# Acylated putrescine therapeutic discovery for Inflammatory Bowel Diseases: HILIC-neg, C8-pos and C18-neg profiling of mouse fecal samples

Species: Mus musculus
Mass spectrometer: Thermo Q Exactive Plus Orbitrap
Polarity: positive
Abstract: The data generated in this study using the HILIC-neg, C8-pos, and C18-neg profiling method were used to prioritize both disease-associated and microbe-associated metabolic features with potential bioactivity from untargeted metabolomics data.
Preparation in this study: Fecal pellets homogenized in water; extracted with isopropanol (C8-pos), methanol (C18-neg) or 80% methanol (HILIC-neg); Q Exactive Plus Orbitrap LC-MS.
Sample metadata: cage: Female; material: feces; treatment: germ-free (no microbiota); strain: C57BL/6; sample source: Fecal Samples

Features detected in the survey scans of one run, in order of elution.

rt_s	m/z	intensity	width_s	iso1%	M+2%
703	881.759	7.4e5	3	69	28
703	940.807	4.1e5	4	65	29
703	601.519	3.1e5	5	-	-
703	332.316	2.7e5	27	-	-
703	383.367	2.6e5	4	39	-
705	810.755	7.2e5	5	62	20
705	575.503	2.4e5	3	-	-
706	634.650	2.7e5	3	46	-
706	869.700	1.1e6	4	52	27
706	892.745	3.4e5	4	-	-
707	891.742	5.7e5	3	-	-
707	926.808	3.8e5	5	-	-
707	929.757	5.8e5	3	63	21
708	745.704	2.9e5	3	59	-
708	680.634	8.3e5	4	52	-
708	723.723	3.6e5	3	56	-
710	891.812	2.9e5	5	-	-
710	601.519	2.4e5	4	-	-
711	941.711	2.7e5	3	-	-
711	890.808	1.3e6	4	-	-
711	878.799	5.5e5	5	-	-
711	875.719	2.8e5	4	-	-
711	836.771	2.3e5	5	-	-
712	897.719	6.1e5	5	-	-
712	230.248	2.4e5	226	-	-
712	675.607	3.9e5	5	49	-
712	719.653	2.6e5	3	-	-
712	423.399	2.4e5	3	-	-
713	718.650	3.1e5	5	-	-
713	397.383	7.0e5	4	38	-
713	829.725	4.7e5	3	54	16
713	713.564	3.2e5	3	53	-
713	711.685	2.6e5	4	-	-
714	710.681	3.8e5	4	-	-
714	867.742	2.3e5	3	58	-
715	862.786	7.2e5	4	69	-
715	942.824	2.9e5	3	50	-
716	883.776	3.1e5	3	71	34
716	601.520	2.8e5	3	58	-
716	967.725	2.7e5	4	66	-
717	862.856	3.7e5	3	63	17
717	720.666	6.9e5	5	58	-
719	701.564	3.9e5	4	50	-
720	864.802	8.4e5	4	58	-
720	831.722	3.4e5	4	59	-
720	848.746	2.5e5	4	78	-
720	871.716	3.2e5	5	70	-
720	304.285	5.0e5	224	-	-
720	893.758	4.6e5	4	61	19
721	888.802	1.1e6	4	68	-
721	857.749	5.5e5	6	-	-
721	940.833	5.5e5	3	76	-
721	853.797	4.6e5	6	-	-
721	947.747	3.4e5	3	60	28
721	647.575	2.8e5	4	50	-
721	642.620	2.5e5	3	51	-
722	718.650	2.3e5	4	57	-
722	817.707	3.0e5	3	-	-
724	838.787	3.9e5	6	70	-
724	897.731	1.3e6	5	59	25
726	713.617	2.7e5	6	-	-
726	668.635	1.2e6	4	49	-
726	673.590	9.1e5	4	57	15
728	768.723	9.5e5	6	55	21
728	734.681	6.7e5	3	61	14
729	864.802	2.4e5	3	50	31
729	924.750	6.6e5	6	-	-
729	1054.298	5.9e5	3	96	89
729	677.624	3.1e5	5	-	-
730	715.579	8.0e5	7	-	-
730	270.243	2.6e5	164	-	-
730	854.811	4.1e5	7	54	27
730	761.576	2.9e5	4	60	-
731	923.747	1.0e6	6	-	-
731	906.830	2.8e5	4	-	-
731	925.752	2.6e5	6	42	-
731	688.609	5.7e5	11	32	-
731	665.624	2.2e5	5	-	-
732	716.583	3.7e5	6	32	14
732	385.383	2.8e5	5	-	-
732	687.606	1.1e6	12	-	-
732	912.688	2.6e5	6	56	-
732	684.657	2.4e5	5	-	-
732	661.590	3.8e5	5	-	-
733	656.635	2.7e5	4	54	-
734	948.782	2.5e5	3	-	-
735	852.802	9.0e5	5	56	-
735	713.621	7.5e5	7	56	-
735	890.818	5.0e5	4	61	-
735	857.758	3.5e5	5	48	-
735	949.761	3.2e5	4	60	30
736	942.849	4.7e5	4	63	27
738	833.730	3.5e5	5	-	-
739	869.679	2.9e5	5	63	25
739	431.353	1.1e6	4	31	-
739	852.698	3.1e5	5	-	-
739	842.776	3.4e5	4	64	21
739	862.766	2.5e5	4	-	-
740	883.774	1.2e6	4	62	23
740	892.834	2.9e5	4	-	-
740	847.732	2.4e5	3	-	-
741	954.850	4.6e5	6	65	25
741	959.805	2.6e5	5	61	24
743	399.400	6.3e5	4	31	-
743	717.595	4.1e5	4	51	18
743	679.639	4.9e5	4	53	18
744	710.681	9.6e5	4	49	13
744	670.650	8.8e5	5	52	14
744	684.666	3.2e5	5	51	15
745	918.849	5.7e5	5	64	22
745	848.750	3.5e5	4	-	-
745	925.763	3.7e5	5	67	24
748	722.682	3.7e5	5	54	18
748	727.637	5.0e5	5	64	17
750	914.705	2.4e5	6	67	30
750	689.622	3.0e5	5	-	-
751	936.809	7.9e5	5	34	9
751	944.866	2.2e5	5	-	-
752	935.805	1.1e6	5	-	-
752	329.005	2.9e5	305	-	-
756	880.834	3.9e5	6	62	-
758	956.865	8.4e5	5	77	27
758	961.821	6.4e5	4	68	22
758	677.622	3.4e5	4	50	17
759	925.815	4.1e5	4	68	25
759	920.860	6.1e5	5	-	-
760	921.863	4.5e5	4	-	-
761	906.850	5.9e5	5	-	-
762	907.853	4.2e5	4	33	-
762	911.805	3.8e5	5	61	32
762	296.921	3.1e5	193	-	-
762	982.881	2.3e5	6	-	-
763	399.399	2.5e5	4	-	-
763	699.685	2.6e5	4	-	-
764	698.682	4.2e5	4	-	-
764	703.637	7.3e5	5	54	15
767	932.865	9.0e5	5	69	24
767	938.824	4.0e5	5	38	10
768	937.821	6.6e5	5	-	-
769	922.875	7.8e5	5	76	28
769	927.830	4.7e5	4	82	27
771	397.383	3.5e5	6	35	-
774	958.881	5.4e5	6	72	27
774	963.837	4.3e5	6	61	22
776	353.266	3.4e5	123	-	-
778	376.298	2.6e5	98	-	-
780	408.309	6.9e5	124	-	-
781	417.369	4.7e5	148	-	-
782	984.897	4.5e5	5	73	-
782	989.852	3.5e5	5	72	23
782	381.298	3.0e5	121	-	-
783	409.383	2.8e5	5	-	-
787	361.327	7.7e5	121	-	-
793	237.075	1.4e6	122	-	-
793	370.388	5.0e5	119	-	-
793	960.897	4.8e5	5	67	25
793	278.246	4.1e5	122	-	-
793	965.852	3.5e5	5	65	24
793	252.046	2.8e5	106	13	-
793	238.067	6.0e5	119	-	-
800	413.266	2.8e5	84	28	-
801	986.912	2.7e5	5	80	-
802	993.877	6.8e5	5	85	-
802	988.922	9.8e5	5	77	28
802	1002.937	2.4e5	4	86	27
805	418.880	4.8e5	101	-	-
807	306.277	6.8e5	121	-	-
810	366.030	3.3e5	108	-	-
810	315.337	2.6e5	120	-	-
810	246.944	5.4e5	122	-	-
810	264.961	3.1e5	121	-	-
812	990.938	1.1e6	5	84	32
812	995.893	8.0e5	5	78	29
812	409.383	4.0e5	7	35	-
815	350.893	7.5e5	103	-	-
815	280.189	3.3e5	125	-	-
815	330.068	3.1e5	118	-	-
815	288.922	1.0e6	134	6	-
815	412.863	3.6e5	86	-	-
817	232.928	2.6e5	118	-	-
818	442.922	2.8e5	77	-	-
818	258.944	2.8e5	99	-	-
818	326.931	3.8e5	96	-	-
818	480.851	2.6e5	87	-	-
818	297.223	2.3e5	114	-	-
820	504.893	2.3e5	74	-	-
821	344.876	4.0e5	78	-	-
823	298.042	7.3e5	133	-	-
823	356.910	2.4e5	105	-	-
824	332.948	2.8e5	123	-	-
826	220.934	7.8e5	142	-	-
827	294.920	2.2e5	75	-	-
830	222.995	5.2e5	97	-	-
844	257.267	4.9e5	354	-	-
847	551.425	2.8e5	63	39	-
848	266.173	4.2e5	141	-	-
850	409.383	4.0e5	11	-	-
857	1061.939	3.1e5	9	82	-
858	1056.984	1.3e6	6	84	33
858	1070.999	2.2e5	6	-	-
865	282.905	4.4e5	7	5	-
865	228.933	4.3e5	8	5	-
866	296.921	2.9e5	9	-	-
